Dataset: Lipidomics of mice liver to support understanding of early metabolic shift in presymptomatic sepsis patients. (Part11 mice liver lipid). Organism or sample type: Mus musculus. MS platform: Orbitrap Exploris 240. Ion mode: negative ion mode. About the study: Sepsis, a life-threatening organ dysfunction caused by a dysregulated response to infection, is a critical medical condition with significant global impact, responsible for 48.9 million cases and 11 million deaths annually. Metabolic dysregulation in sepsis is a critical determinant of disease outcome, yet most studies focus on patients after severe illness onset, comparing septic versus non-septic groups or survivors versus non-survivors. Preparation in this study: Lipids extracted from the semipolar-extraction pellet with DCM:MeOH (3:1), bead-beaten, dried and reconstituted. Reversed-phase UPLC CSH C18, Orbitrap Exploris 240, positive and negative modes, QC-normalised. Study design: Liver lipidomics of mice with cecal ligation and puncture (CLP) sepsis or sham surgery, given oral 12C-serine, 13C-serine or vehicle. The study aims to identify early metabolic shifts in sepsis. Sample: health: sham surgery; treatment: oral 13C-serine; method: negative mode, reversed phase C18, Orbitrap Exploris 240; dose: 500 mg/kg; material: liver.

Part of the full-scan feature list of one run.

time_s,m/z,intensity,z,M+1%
406,971.495,1.7e5,-,-
406,203.074,1.5e5,-,-
406,565.282,1.2e5,-,-
406,1133.474,1.1e5,-,-
406,878.215,1.0e5,-,-
406,1056.535,8.9e4,-,-
406,967.545,8.3e4,-,-
406,1180.470,7.7e4,-,-
406,1094.498,7.0e4,1,95
406,828.567,6.9e4,-,-
406,1081.526,6.8e4,-,-
406,1008.477,6.7e4,-,-
406,989.545,6.7e4,-,-
407,1037.493,1.1e5,-,-
407,1040.478,1.1e5,-,-
407,996.491,9.7e4,-,-
407,318.023,7.9e4,-,-
407,973.493,7.2e4,-,-
407,491.359,3.1e5,-,-
407,984.539,2.0e5,1,68
407,1111.479,1.8e5,1,66
407,1032.529,1.5e5,1,71
407,998.494,1.4e5,1,76
407,879.214,1.1e5,1,53
407,1118.499,1.0e5,-,-
407,212.643,1.0e5,-,-
407,347.020,9.9e4,-,-
407,417.207,9.0e4,-,-
407,960.480,7.2e4,-,-
408,964.540,3.1e5,-,-
408,988.542,2.1e5,-,-
408,904.526,1.4e5,1,49
408,203.082,1.3e5,-,-
408,997.502,1.2e5,-,-
408,1041.485,1.2e5,1,76
408,608.330,1.2e5,-,-
408,863.537,8.6e4,-,-
408,522.195,8.2e4,-,-
408,925.502,7.6e4,-,-
408,227.496,7.5e4,-,-
409,970.494,2.6e5,-,-
409,1002.506,2.1e5,-,-
409,1178.462,2.0e5,1,61
409,1064.480,1.5e5,-,-
409,966.542,1.4e5,-,-
409,790.542,1.3e5,-,-
409,977.511,1.2e5,1,47
409,1080.522,1.1e5,-,-
409,507.294,8.9e4,-,-
409,803.105,2.8e5,1,75
409,869.556,9.6e4,-,-
409,802.129,8.4e4,-,-
409,300.013,7.4e4,-,-
409,948.179,6.8e4,-,-
410,908.518,4.1e5,-,-
410,1116.493,3.5e5,-,-
410,1054.523,2.0e5,1,85
410,770.513,1.4e5,1,53
410,972.491,1.3e5,-,-
410,1106.468,1.2e5,-,-
410,1246.451,1.1e5,1,71
410,535.289,8.7e4,-,-
410,1055.464,7.1e4,-,-
411,910.515,1.7e5,1,41
411,976.506,1.5e5,-,-
411,1070.495,8.4e4,1,66
411,1194.438,7.8e4,-,-
411,929.132,7.1e4,1,72
411,898.489,6.8e4,-,-
411,750.529,2.2e5,1,49
411,271.007,2.0e5,-,-
411,1038.480,1.7e5,1,72
411,512.166,1.0e5,-,-
411,1132.466,9.8e4,-,-
411,211.949,9.2e4,-,-
411,1122.444,9.0e4,-,-
411,1109.475,7.9e4,-,-
412,814.560,1.6e5,-,-
412,1185.485,7.9e4,-,-
412,257.955,7.4e4,-,-
413,228.960,2.7e5,-,-
413,225.897,1.2e5,-,-
413,1007.148,1.1e5,1,80
413,204.974,2.6e5,-,-
413,215.868,2.1e5,-,-
413,502.137,1.7e5,-,-
413,229.874,1.6e5,-,-
413,212.911,8.4e4,-,-
413,271.921,8.0e4,-,-
413,222.985,6.9e4,-,-
415,313.054,1.1e5,-,-
415,947.178,7.8e4,-,-
417,217.866,1.4e5,-,-
417,229.920,1.3e5,-,-
419,252.997,2.9e5,-,-
419,709.481,1.2e5,-,-
419,308.908,8.5e4,-,-
419,850.613,6.8e4,1,33
419,869.550,8.0e4,-,-
419,366.911,6.7e4,-,-
420,856.511,3.6e5,1,60
420,866.546,2.7e5,-,-
420,1074.521,2.6e5,1,71
420,986.470,1.7e5,1,55
420,928.538,1.6e5,1,62
420,924.498,1.4e5,-,-
420,885.550,1.3e5,-,-
420,1142.508,1.2e5,1,80
420,960.536,1.1e5,1,82
420,504.135,9.3e4,-,-
420,348.984,8.2e4,-,-
420,246.965,7.5e4,-,-
420,212.946,7.0e4,-,-
420,1018.494,6.8e4,-,-
421,762.507,3.0e5,1,55
421,1012.550,2.8e5,1,62
421,306.937,1.7e5,-,-
421,893.564,1.2e5,1,45
421,1136.491,1.1e5,1,57
421,248.960,1.0e5,-,-
421,990.555,1.0e5,1,67
421,1204.479,8.7e4,1,62
421,1090.495,7.5e4,-,-
421,932.495,7.4e4,1,45
421,950.501,6.9e4,1,67
421,918.481,2.5e5,1,61
421,254.957,1.8e5,-,-
421,1054.457,1.0e5,-,-
421,996.506,8.8e4,-,-
422,750.506,9.7e4,1,51
422,274.960,8.6e4,-,-
423,712.492,1.8e5,1,38
423,492.109,1.0e5,-,-
424,231.918,7.7e4,-,-
424,261.892,1.3e5,-,-
424,263.889,9.2e4,-,-
425,207.837,2.1e5,-,-
425,226.966,7.1e4,-,-
426,288.936,2.3e5,-,-
426,205.840,2.1e5,-,-
426,257.819,1.4e5,-,-
426,434.872,1.1e5,-,-
426,242.943,3.8e5,1,6
426,440.889,2.2e5,-,-
426,372.901,1.7e5,-,-
426,502.859,1.1e5,-,-
426,576.863,7.1e4,-,-
427,508.876,1.5e5,-,-
427,570.846,1.4e5,-,-
427,378.918,1.3e5,-,-
427,248.900,1.1e5,-,-
427,638.833,7.2e4,-,-
428,310.931,1.8e5,-,-
428,294.885,1.0e5,-,-
428,209.834,8.2e4,-,-
428,896.089,2.3e5,1,71
429,701.297,3.1e5,1,49
429,859.198,1.2e5,1,74
429,720.222,9.7e4,1,59
429,321.904,8.1e4,-,-
429,906.502,7.5e4,1,60
430,906.118,2.0e5,1,65
430,844.531,1.6e5,-,-
430,255.822,1.5e5,-,-
430,316.887,6.8e4,-,-
430,221.842,3.0e5,-,-
430,494.106,9.5e4,-,-
430,916.148,6.8e4,-,-
431,778.550,1.7e5,-,-
431,790.538,1.2e5,1,57
432,943.507,3.2e5,1,49
432,1089.511,1.4e5,-,-
432,1167.449,1.4e5,1,51
432,1099.462,1.4e5,1,60
432,622.466,1.2e5,-,-
432,1011.494,1.2e5,-,-
432,985.471,1.1e5,-,-
432,1038.504,9.0e4,-,-
432,1073.464,8.8e4,-,-
432,312.172,6.8e4,-,-
432,983.517,3.9e5,1,58
432,969.510,2.7e5,1,68
432,1005.496,2.2e5,1,58
432,1151.481,1.8e5,1,57
432,973.522,1.6e5,-,-
432,993.473,1.2e5,-,-
432,1030.467,1.2e5,-,-
432,1000.532,1.2e5,-,-
432,821.471,1.0e5,-,-
432,1087.485,9.9e4,-,-
432,543.224,9.4e4,-,-
432,1145.465,9.1e4,-,-
432,984.465,7.4e4,-,-
432,544.450,7.2e4,-,-
433,817.158,1.5e5,-,-
433,818.157,1.3e5,1,63
433,1092.495,1.3e5,-,-
434,421.226,2.2e5,-,-
434,343.994,2.1e5,-,-
434,554.479,1.1e5,-,-
434,299.919,9.8e4,-,-
434,822.467,8.7e4,-,-
434,861.549,1.1e5,-,-
434,221.385,9.1e4,-,-
435,491.359,3.9e5,1,43
435,231.932,2.9e5,-,-
435,223.028,1.8e5,-,-
436,377.273,1.5e5,-,-
436,825.504,1.3e5,-,-
436,1023.430,1.1e5,-,-
436,942.543,7.7e4,-,-
436,201.071,2.5e5,-,-
436,203.074,2.4e5,-,-
436,902.591,1.2e5,-,-
436,449.312,1.0e5,-,-
437,861.477,1.9e5,-,-
437,686.484,1.5e5,-,-
437,227.496,1.2e5,-,-
437,221.391,1.1e5,-,-
438,297.153,1.6e5,-,-
438,277.184,1.5e5,-,-
438,297.047,9.6e4,-,-
438,206.643,8.8e4,-,-
438,862.434,8.5e4,-,-
438,833.504,1.3e5,-,-
438,908.439,1.2e5,-,-
438,907.432,9.8e4,-,-
438,344.135,8.5e4,-,-
439,313.078,7.7e4,-,-
439,964.474,7.0e4,-,-
440,940.540,2.6e5,1,67
440,910.523,2.3e5,-,-
440,897.555,1.3e5,-,-
440,803.195,1.1e5,1,77
440,739.512,1.1e5,-,-
440,896.486,2.7e5,1,42
440,911.570,2.0e5,-,-
440,910.441,1.0e5,1,54
441,924.481,3.4e5,1,50
441,843.550,2.8e5,-,-
441,685.481,2.7e5,-,-
441,876.491,2.4e5,1,67
441,847.477,1.8e5,-,-
441,882.451,1.5e5,-,-
441,1022.424,1.3e5,-,-
441,1013.493,1.2e5,1,95
441,1017.491,7.5e4,-,-
441,976.424,7.5e4,1,74
441,878.524,3.8e5,1,53
441,860.474,3.1e5,-,-
441,1025.508,2.9e5,1,37
441,946.492,1.5e5,-,-
442,898.482,4.1e5,1,49
442,960.452,4.0e5,1,58
442,820.466,2.1e5,1,61
442,1092.492,2.0e5,1,58
442,960.538,1.5e5,-,-
442,966.470,1.1e5,-,-
442,914.460,9.0e4,-,-
443,884.518,2.6e5,-,-
443,978.506,1.2e5,1,67
443,1090.409,1.2e5,1,51
443,1030.523,1.0e5,1,99
443,944.476,9.5e4,-,-
443,912.572,9.2e4,-,-
443,950.429,8.1e4,-,-
443,1041.492,8.0e4,1,88
443,1006.444,7.6e4,-,-
443,968.486,7.1e4,-,-
443,746.513,2.9e5,-,-
443,1086.476,1.7e5,1,62
443,1028.440,1.4e5,1,80
443,947.496,1.1e5,-,-
444,1154.464,9.9e4,1,60
444,1082.468,7.3e4,-,-
444,543.224,6.7e4,-,-
445,911.528,1.1e5,-,-
445,504.135,9.6e4,-,-
445,242.943,2.3e5,-,-
445,288.936,1.6e5,-,-
445,254.957,1.4e5,-,-
445,208.977,1.3e5,-,-
445,205.840,1.1e5,-,-
445,261.892,9.2e4,-,-
445,248.900,7.7e4,-,-
445,257.819,7.6e4,-,-
445,308.908,6.7e4,-,-
446,341.049,3.1e5,1,16
446,221.842,2.1e5,-,-
446,207.837,1.4e5,-,-
446,512.166,1.1e5,-,-
446,217.865,9.7e4,-,-
446,211.949,8.2e4,-,-
446,378.918,7.8e4,-,-
446,434.872,7.7e4,-,-
447,219.845,3.1e5,-,-
447,228.960,2.2e5,-,-
447,306.937,1.6e5,-,-
447,502.138,1.4e5,1,33
447,229.874,1.3e5,-,-
447,310.931,9.7e4,-,-
447,440.889,1.0e5,-,-
447,912.529,1.0e5,-,-
447,1118.507,1.0e5,-,-
447,492.109,9.5e4,-,-
447,494.106,7.9e4,-,-
447,255.822,7.3e4,-,-
447,300.013,7.1e4,-,-
448,988.549,2.8e5,1,54
448,1050.520,2.3e5,1,63
448,271.007,1.7e5,-,-
448,902.504,1.3e5,1,75
448,372.901,1.0e5,-,-
448,1040.484,9.7e4,-,-
448,248.960,8.6e4,-,-
448,923.571,7.3e4,2,81
448,348.984,7.2e4,-,-
448,1056.531,6.8e4,1,74
449,903.151,3.0e5,1,83
449,842.546,2.9e5,-,-
449,886.491,2.0e5,1,45
449,848.482,1.1e5,-,-
449,970.492,8.8e4,-,-
449,467.189,8.7e4,-,-
449,1116.426,8.0e4,-,-
449,1024.439,7.5e4,-,-
449,892.172,6.9e4,-,-
449,711.497,6.8e4,-,-
449,986.468,3.4e5,1,57
449,924.497,3.1e5,1,55
449,896.184,2.7e5,1,80
449,846.481,2.3e5,-,-
449,934.105,2.1e5,-,-
449,844.550,1.6e5,-,-
449,215.868,1.5e5,-,-
449,649.485,1.4e5,-,-
449,872.487,1.3e5,1,81
449,869.566,1.1e5,-,-
449,859.186,1.1e5,1,82
449,597.485,1.1e5,-,-
449,922.071,1.0e5,2,176
449,875.159,9.9e4,-,-
449,1112.491,7.8e4,-,-
449,936.456,7.6e4,-,-
450,904.539,2.0e5,1,55
450,1054.456,1.4e5,1,53
450,931.150,1.2e5,-,-
450,1048.439,1.1e5,1,77
450,749.581,1.0e5,-,-
450,972.502,9.3e4,-,-
450,940.475,8.8e4,-,-
451,864.575,3.9e5,1,55
451,816.179,3.6e5,-,-
451,570.466,1.7e5,1,35
451,225.897,1.6e5,-,-
451,929.536,1.5e5,1,38
451,992.481,9.7e4,-,-
451,853.134,8.7e4,-,-
451,895.486,8.5e4,-,-
451,271.921,8.4e4,-,-
451,580.494,4.4e5,1,44
451,235.926,3.5e5,-,-
451,932.104,3.2e5,-,-
451,239.949,2.3e5,-,-
451,203.082,1.6e5,-,-
451,653.087,1.6e5,-,-
451,205.988,1.3e5,-,-
451,935.107,1.3e5,-,-
451,966.555,9.2e4,1,52
451,671.101,8.3e4,-,-
451,790.577,7.2e4,-,-
452,203.087,3.9e5,-,-
452,815.178,3.4e5,-,-
452,648.482,3.2e5,-,-
452,922.498,2.5e5,-,-
452,744.563,2.2e5,-,-
452,655.066,1.0e5,-,-
452,672.099,7.2e4,-,-
452,994.492,9.1e4,-,-
452,277.184,6.7e4,-,-
453,203.074,2.1e5,-,-
453,730.106,1.8e5,-,-
453,894.160,1.1e5,1,49
453,522.195,8.6e4,-,-
454,950.494,2.4e5,1,63
454,855.526,3.3e5,-,-
454,937.542,1.4e5,-,-
454,745.565,1.3e5,-,-
454,989.492,1.2e5,-,-
454,1008.539,1.1e5,-,-
454,227.496,8.2e4,-,-
455,834.566,3.4e5,1,48
455,742.538,1.9e5,-,-
455,685.150,1.2e5,-,-
456,465.246,1.4e5,-,-
456,948.490,1.2e5,-,-
456,506.051,9.2e4,-,-
456,505.052,1.6e5,-,-
456,985.530,1.1e5,-,-
456,200.894,7.3e4,-,-
